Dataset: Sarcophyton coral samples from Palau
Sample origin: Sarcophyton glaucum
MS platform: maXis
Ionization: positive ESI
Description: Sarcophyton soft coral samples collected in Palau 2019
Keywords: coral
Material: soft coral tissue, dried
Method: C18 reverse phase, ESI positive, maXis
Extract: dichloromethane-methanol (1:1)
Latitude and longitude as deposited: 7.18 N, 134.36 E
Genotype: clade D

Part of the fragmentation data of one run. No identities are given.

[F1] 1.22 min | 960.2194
#m/z	RA (%)
339.185	100
341.201	67
644.011	64
340.188	21
342.205	17
337.166	13
645.014	12
327.220	7
343.216	7
325.206	4
226.934	4
622.033	4
357.194	3
345.221	3
771.875	2
90.950	2
662.019	2

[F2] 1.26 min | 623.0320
#m/z	RA (%)
623.032	100
540.004	91
477.986	35
558.016	27
393.964	21
475.990	21
455.983	15
413.972	14
415.968	12
331.945	11
541.009	11
351.952	7
289.932	6
353.947	6
457.981	5
269.926	4
290.915	4

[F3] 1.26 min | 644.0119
#m/z	RA (%)
327.220	100
341.199	56
339.184	54
325.205	28
644.010	26
328.224	21
340.188	17
343.215	11
342.207	11
602.018	5
622.031	4
326.203	4
357.196	3
256.903	3
582.023	2
337.170	2
338.177	2
329.237	2
603.026	2
602.143	2
411.851	2
328.157	2

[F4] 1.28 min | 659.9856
#m/z	RA (%)
355.178	100
341.202	79
339.186	47
357.194	39
355.215	37
327.218	26
343.214	23
356.183	21
340.192	21
342.204	18
353.201	16
359.211	15
354.209	12
356.218	12
353.163	11
325.206	9
602.030	9
357.241	7
622.035	6
359.244	5
343.185	4
344.224	4

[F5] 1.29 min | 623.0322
#m/z	RA (%)
623.032	100
540.004	87
477.986	31
558.015	28
393.964	19
475.990	18
455.983	15
415.967	12
413.971	11
541.007	10
331.944	9
351.952	8
289.932	5
457.980	5
353.947	4
478.985	4

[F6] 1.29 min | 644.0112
#m/z	RA (%)
327.220	100
339.185	54
341.200	46
328.224	22
644.009	19
325.204	17
342.204	9
602.020	9
340.188	8
326.210	5
337.166	5
343.213	4
329.232	4
341.159	3
355.181	2
339.234	2
345.229	2
471.123	1
582.054	1
455.992	1

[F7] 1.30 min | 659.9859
#m/z	RA (%)
355.178	100
341.200	94
339.185	36
342.202	32
327.219	27
356.182	26
353.200	26
359.208	25
357.197	25
340.185	20
343.214	17
328.223	12
354.202	10
345.228	9
356.219	9
343.178	9
358.200	7
344.222	7
325.205	6
357.166	6
622.029	5
361.182	3

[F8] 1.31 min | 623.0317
#m/z	RA (%)
623.032	100
540.005	83
477.986	33
558.015	26
393.964	17
475.990	16
455.984	16
413.971	12
415.966	10
331.945	9
541.006	9
351.952	7
289.932	7
457.980	5
269.924	4
353.947	4

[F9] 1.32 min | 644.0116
#m/z	RA (%)
327.220	100
341.201	55
339.183	53
644.011	25
328.223	24
325.206	20
340.189	14
602.022	14
342.204	13
343.215	10
326.206	7
337.168	4
329.223	4
622.024	2
455.995	2
158.943	2
522.910	2
517.998	2
166.997	2
422.829	2
580.814	2

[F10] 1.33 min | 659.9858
#m/z	RA (%)
341.200	100
355.180	88
355.214	43
327.221	32
342.206	31
359.210	28
339.185	27
356.186	26
343.211	25
357.194	23
353.198	17
356.218	16
325.203	12
340.185	9
353.164	8
602.021	8
328.225	8
622.023	7
345.227	6
354.208	6
360.216	6
354.171	5

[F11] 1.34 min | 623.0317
#m/z	RA (%)
623.031	100
540.004	86
477.986	30
558.016	30
475.991	19
393.964	19
455.984	16
413.971	12
415.967	11
331.945	11
541.006	10
351.952	7
289.933	6
457.980	5
333.941	4
373.958	4

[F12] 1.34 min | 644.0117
#m/z	RA (%)
327.220	100
339.183	44
341.198	42
644.013	29
328.223	26
340.187	20
342.203	13
602.023	13
325.206	13
337.169	5
329.229	3
343.213	3
343.191	2
344.214	2
226.941	2
323.178	2
326.207	2
562.010	2
622.047	2
540.005	2
603.016	1
292.848	1

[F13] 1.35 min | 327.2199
#m/z	RA (%)
327.219	100
325.206	21
119.060	15
107.060	12
161.113	10
206.871	9
155.065	9
161.079	8
145.074	7
173.111	7
146.985	7
262.908	7
135.094	6
109.076	6
84.931	6
204.872	6
212.139	6
251.175	6
237.963	6
117.046	6

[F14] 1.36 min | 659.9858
#m/z	RA (%)
341.200	100
355.179	98
327.220	43
355.216	40
357.194	32
339.183	29
353.200	23
356.181	21
359.208	16
343.213	15
356.219	13
328.225	13
340.194	11
342.207	10
354.205	9
353.160	8
622.031	8
602.023	8
358.195	5
358.169	5
326.203	3
345.227	3

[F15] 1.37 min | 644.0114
#m/z	RA (%)
327.220	100
339.184	62
341.200	47
328.224	29
325.204	22
644.011	19
340.186	15
602.023	13
342.202	11
326.208	7
337.172	7
343.210	4
345.229	3
582.014	3
508.942	3
622.022	2
329.222	2
408.082	2

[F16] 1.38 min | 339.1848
#m/z	RA (%)
339.183	100
337.167	10
149.075	9
95.059	6
213.146	6
257.937	6
93.043	5
262.912	5
221.879	5
254.917	5
80.919	5

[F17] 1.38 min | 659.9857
#m/z	RA (%)
341.199	100
355.180	86
327.217	56
355.215	50
353.200	43
339.184	36
356.184	33
357.194	31
343.213	30
359.212	29
325.205	20
340.186	19
361.223	16
342.203	14
358.198	14
344.219	10
337.165	9
602.014	9
328.227	9
326.207	8
357.233	8
323.188	7

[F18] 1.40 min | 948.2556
#m/z	RA (%)
327.220	100
644.011	32
328.223	24
325.204	16
645.009	5
326.205	3
329.233	3
345.231	2
346.237	2
369.238	1

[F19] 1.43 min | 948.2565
#m/z	RA (%)
327.220	100
644.009	37
328.223	24
325.203	13
645.012	7
329.231	6
345.232	4
326.209	2
339.189	2
646.015	1
341.200	1
373.199	1
343.219	1
328.276	1

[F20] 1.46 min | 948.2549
#m/z	RA (%)
327.220	100
644.011	40
328.223	19
325.206	17
645.016	5
329.230	4
326.206	3
345.229	3
368.241	1
341.200	1

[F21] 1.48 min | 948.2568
#m/z	RA (%)
327.221	100
644.009	35
328.224	19
325.206	11
645.014	6
329.231	4
326.207	4
345.233	2
623.032	2

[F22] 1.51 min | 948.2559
#m/z	RA (%)
327.220	100
644.012	33
328.224	20
325.205	14
329.229	5
645.015	4
345.229	3
326.206	3
622.030	1

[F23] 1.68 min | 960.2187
#m/z	RA (%)
339.184	100
341.200	93
644.013	68
340.186	36
342.204	30
343.214	18
645.007	12
357.193	9
337.170	7
327.225	6
226.936	4
338.168	3
325.208	3
341.153	3
705.989	3

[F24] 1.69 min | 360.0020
#m/z	RA (%)
145.080	100
253.181	99
133.078	88
159.097	85
119.062	85
147.097	78
357.192	73
157.080	62
299.190	62
183.103	59
143.062	58
187.133	56
79.026	49
358.196	47
301.205	46
357.228	41
225.108	41
121.078	40
197.118	39
91.027	38
81.041	37
199.136	37

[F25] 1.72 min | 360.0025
#m/z	RA (%)
357.193	100
358.198	71
253.180	54
197.115	48
131.064	48
183.097	42
185.116	41
195.101	40
93.043	39
299.191	37
119.059	37
159.060	36
157.081	33
133.078	32
159.096	31
149.041	30
193.087	29
105.044	28
255.197	26
211.133	24
231.121	24
171.095	23

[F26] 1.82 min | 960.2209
#m/z	RA (%)
341.199	100
339.185	92
644.011	92
340.188	19
342.203	19
343.216	15
645.013	13
337.169	10
357.197	7
646.014	6
327.218	5
355.181	4
325.204	3
622.029	3
358.197	3
355.223	3
328.222	3

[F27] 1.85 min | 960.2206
#m/z	RA (%)
341.200	100
339.185	100
644.011	72
342.203	24
343.215	16
340.188	12
645.006	8
337.166	7
327.218	7
325.205	6
357.198	6
345.226	3
344.217	3
342.159	2

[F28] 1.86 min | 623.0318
#m/z	RA (%)
623.032	100
540.004	80
477.985	29
558.015	24
393.965	18
455.983	17
475.991	16
413.972	11
415.968	10
541.006	10
331.946	9
351.952	6
289.932	6
457.979	5
478.984	4
333.942	3

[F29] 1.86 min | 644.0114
#m/z	RA (%)
327.220	100
341.200	44
339.184	39
644.010	24
328.225	21
325.202	18
602.018	11
340.188	11
342.204	8
337.169	7
343.215	5
326.211	5
603.026	3
357.188	3
292.865	2
622.020	2
639.973	2
623.017	2
487.130	2

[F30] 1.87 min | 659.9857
#m/z	RA (%)
355.179	100
341.200	84
327.224	49
357.197	47
339.186	41
355.217	25
356.182	24
343.215	21
353.199	18
325.208	14
342.206	14
359.213	12
353.168	8
340.190	7
354.206	7
328.223	6
602.015	6
337.172	5
346.241	5
345.235	5
326.209	5
484.853	4

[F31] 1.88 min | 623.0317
#m/z	RA (%)
623.032	100
540.004	94
477.986	36
558.015	30
393.964	22
475.990	20
455.982	18
413.971	15
415.967	12
331.945	12
541.007	11
351.951	8
289.933	7
457.980	5
353.948	4
269.925	4
290.917	4
395.961	4
291.928	4
373.957	4
478.985	4
125.968	4

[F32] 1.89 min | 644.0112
#m/z	RA (%)
327.220	100
341.199	72
339.184	66
644.010	33
328.224	25
325.204	20
340.185	16
602.021	15
342.202	13
343.217	11
326.206	9
337.174	5
357.197	4
329.220	3
622.020	2
323.182	2
533.196	2
623.029	2
324.188	2
344.215	2
358.201	2
214.901	2

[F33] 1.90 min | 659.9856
#m/z	RA (%)
341.200	100
355.180	100
357.196	41
339.184	38
355.211	36
327.221	35
356.186	30
353.196	25
340.187	24
342.206	22
343.218	16
328.221	12
359.211	10
353.168	9
354.209	6
343.179	6
404.881	5
354.163	5
358.198	5
325.206	5
355.138	4
602.023	4

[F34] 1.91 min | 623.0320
#m/z	RA (%)
623.032	100
540.004	87
477.986	29
558.016	27
475.991	19
393.964	17
455.983	16
413.971	12
415.967	12
541.008	10
331.945	9
351.952	7
289.932	6
457.979	6
395.960	4
353.947	4
269.925	4
478.983	4
290.916	4
373.957	4

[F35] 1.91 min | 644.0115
#m/z	RA (%)
327.220	100
341.201	59
339.184	47
644.011	37
325.204	25
328.221	22
342.203	18
343.215	13
340.190	11
602.022	11
357.196	5
337.174	4
326.208	4
582.018	3
338.166	3
603.038	3
622.027	3
343.181	3
345.225	2
356.864	2
637.965	2
263.078	2

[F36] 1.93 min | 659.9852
#m/z	RA (%)
355.179	100
341.199	92
339.185	55
357.195	41
355.213	37
356.186	36
327.219	30
342.203	27
353.200	26
325.204	21
343.215	19
340.188	18
359.210	15
354.205	9
345.228	8
328.218	8
344.217	7
602.011	7
622.031	6
353.166	6
358.201	5
454.850	4

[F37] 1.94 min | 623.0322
#m/z	RA (%)
623.032	100
540.004	79
477.986	31
558.015	27
475.991	18
393.965	18
455.983	16
413.972	11
415.966	10
541.008	10
331.944	8
351.952	7
289.931	6
457.979	5
291.927	4
478.985	4
353.948	4

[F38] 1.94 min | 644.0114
#m/z	RA (%)
327.221	100
341.199	42
339.183	39
328.222	20
644.009	18
325.205	17
340.190	13
326.208	7
342.206	6
337.172	5
602.036	5
329.219	3
343.210	3
323.192	2
517.999	2
278.958	2
354.888	1

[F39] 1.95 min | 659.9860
#m/z	RA (%)
355.179	100
341.199	90
327.220	48
353.202	45
357.195	42
339.182	42
355.210	40
356.182	33
340.194	24
342.205	24
343.214	22
359.211	16
356.220	13
358.195	12
328.223	10
325.206	9
354.172	8
354.207	8
327.181	7
602.028	7
344.221	6
343.175	6

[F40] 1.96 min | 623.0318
#m/z	RA (%)
623.032	100
540.004	82
477.986	33
558.015	28
475.990	18
393.964	17
455.983	15
413.971	12
415.966	11
331.945	11
541.007	9
351.952	7
289.933	5
457.981	5
353.948	4
373.957	4

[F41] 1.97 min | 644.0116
#m/z	RA (%)
327.220	100
341.200	63
339.184	52
644.012	31
325.202	24
328.224	23
340.186	17
342.204	9
326.207	8
602.018	7
327.182	5
329.225	3
345.229	3
603.039	3
343.200	3
323.191	3
214.901	3
359.218	2
337.167	2
385.224	2

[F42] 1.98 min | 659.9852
#m/z	RA (%)
355.181	100
341.200	98
339.184	50
357.199	37
327.221	33
356.181	27
353.200	23
340.188	21
343.215	21
342.205	20
359.215	20
325.207	12
328.226	10
354.201	10
602.021	10
353.158	8
356.223	7
345.196	7
341.163	7
360.211	6
357.158	5
344.221	5

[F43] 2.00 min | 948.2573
#m/z	RA (%)
327.220	100
644.011	39
328.223	26
325.205	12
645.016	4
329.235	3
326.209	3
646.016	2
345.231	2
330.229	1
368.248	1
622.036	1

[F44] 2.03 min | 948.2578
#m/z	RA (%)
327.221	100
644.011	38
328.225	23
325.205	13
645.019	9
326.210	5
329.223	4
622.023	2
341.199	2
346.243	1
323.196	1
327.297	1
368.248	1
90.950	1

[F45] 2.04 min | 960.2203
#m/z	RA (%)
341.200	100
339.184	90
644.011	79
340.190	31
343.218	21
342.205	16
327.225	10
645.011	9
337.168	7
357.194	5
325.210	5
326.205	5
622.026	4
643.946	4
345.234	3
338.171	3
554.761	3

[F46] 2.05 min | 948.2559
#m/z	RA (%)
327.220	100
644.012	34
328.224	33
325.205	12
329.230	5
645.017	4
326.208	4
345.233	3
330.228	1
595.067	1
646.010	1

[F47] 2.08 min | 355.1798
#m/z	RA (%)
355.180	100
159.095	10
121.080	8
353.165	8
107.059	8
183.102	6
144.971	6
105.042	5
250.916	5
331.202	5
142.055	5
182.087	5
181.093	5

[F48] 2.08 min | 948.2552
#m/z	RA (%)
327.220	100
644.009	36
328.223	23
325.205	14
645.018	4
329.226	4
345.233	3
326.208	3
622.028	1

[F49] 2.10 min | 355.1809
#m/z	RA (%)
355.181	100
353.202	11
119.061	10
81.040	7
121.079	7
221.112	6
105.044	6
131.062	6
178.872	5

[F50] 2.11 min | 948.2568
#m/z	RA (%)
327.220	100
644.013	36
328.224	21
325.205	18
645.018	5
326.210	4
329.224	3
345.237	3
339.186	2
323.192	1
622.042	1
341.199	1

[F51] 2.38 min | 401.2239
#m/z	RA (%)
401.222	100
341.199	23
115.936	22
339.183	19
343.215	15
399.212	14
133.947	13
105.044	6
373.962	6
340.189	5
371.963	5
135.094	5
262.921	5
141.050	5
117.936	5
157.080	4
317.123	4
159.013	4
138.920	4
137.074	4
298.968	4
383.211	4

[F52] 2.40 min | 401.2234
#m/z	RA (%)
401.223	100
341.199	20
115.934	16
399.210	12
133.947	11
339.183	10
343.215	10
113.940	9
340.188	7
95.058	6
206.913	6
131.953	5
373.951	5
224.924	5
229.906	5
147.095	4
357.166	4
247.920	4
311.933	4
333.941	4
194.916	4
296.889	4

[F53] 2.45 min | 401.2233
#m/z	RA (%)
401.221	100
341.201	57
339.187	48
133.947	32
115.936	23
399.195	12
343.189	12
247.923	12
343.215	10
340.188	10
232.918	10
72.906	9
107.059	9
117.935	9
342.201	8
95.058	8
329.173	7
393.980	7
188.899	6
121.077	6
326.025	6
157.081	6

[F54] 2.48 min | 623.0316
#m/z	RA (%)
623.032	100
540.004	84
477.986	33
558.016	32
393.964	20
455.984	19
475.990	19
413.971	13
415.968	11
331.944	10
541.007	9
351.952	8
289.932	7
457.981	5
269.924	4
395.960	4
353.947	4
559.019	4
329.949	4
291.928	4
333.940	4
373.957	3

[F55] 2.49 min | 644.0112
#m/z	RA (%)
327.220	100
341.201	44
339.184	36
644.008	32
325.204	20
328.225	16
343.214	11
342.206	10
340.189	8
602.022	8
357.194	5
326.203	5
337.172	2
302.168	2
329.235	2
514.950	2
358.196	2
345.233	2
249.064	2
418.159	2
320.895	2
628.805	2

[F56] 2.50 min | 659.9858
#m/z	RA (%)
341.201	100
355.181	83
339.185	44
343.216	36
355.217	32
357.195	32
327.218	27
356.182	26
342.200	24
359.212	22
353.196	16
340.186	15
325.208	14
356.220	12
353.163	9
358.191	8
361.231	7
354.203	7
357.161	7
328.232	6
475.456	6
345.232	6

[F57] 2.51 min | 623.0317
#m/z	RA (%)
623.032	100
540.004	86
477.986	32
558.014	29
393.965	20
475.990	18
455.983	17
413.971	12
331.944	11
415.966	11
541.007	8
351.951	7
457.979	6
289.933	6
269.925	5
290.917	4
353.948	4
291.927	4
373.958	4
333.940	4
395.961	3

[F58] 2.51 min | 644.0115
#m/z	RA (%)
327.220	100
341.200	51
339.184	46
325.204	25
328.222	22
644.010	18
340.188	18
342.204	15
602.022	10
343.213	9
326.208	7
329.236	4
357.197	4
323.187	3
582.014	3
622.033	3
562.007	3
337.175	3
345.233	2
391.166	2
344.236	2
64.942	2

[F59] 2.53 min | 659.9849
#m/z	RA (%)
341.199	100
355.179	63
339.184	51
327.220	47
357.196	42
359.213	26
355.218	24
343.218	22
356.182	21
342.206	19
353.199	18
345.230	15
340.188	12
328.226	9
325.201	9
357.157	7
358.195	6
602.014	6
356.218	5
361.226	5
326.199	4
562.007	3

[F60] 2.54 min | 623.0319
#m/z	RA (%)
623.032	100
540.004	88
477.986	33
558.016	30
475.990	21
393.965	20
455.984	18
415.968	13
413.971	13
331.945	10
541.008	8
351.952	7
457.981	6
289.933	6
353.947	4
333.942	4
290.915	4
329.949	4
269.925	4

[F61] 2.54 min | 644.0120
#m/z	RA (%)
327.220	100
339.185	47
341.200	44
325.203	25
328.224	18
644.012	17
342.203	13
343.215	12
340.188	11
602.024	9
326.207	6
337.170	5
622.028	4
343.179	3
329.231	3
454.728	3
345.231	2
344.180	2
539.992	2
346.230	2
121.077	2
541.096	2

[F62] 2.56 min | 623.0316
#m/z	RA (%)
623.032	100
540.004	85
477.986	33
558.015	26
393.965	20
475.990	17
455.984	15
413.972	11
331.945	10
415.967	10
541.008	9
351.951	8
289.933	5
457.980	5
291.928	4
353.947	4
559.019	4
395.961	4

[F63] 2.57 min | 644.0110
#m/z	RA (%)
327.219	100
341.197	57
339.185	39
644.009	21
328.223	21
325.204	19
342.207	11
340.188	11
343.217	10
326.210	9
602.019	9
337.170	5
622.027	4
323.187	4
344.217	4
359.211	4
338.169	3
339.145	3
518.003	2
204.045	2
329.209	2
343.186	2
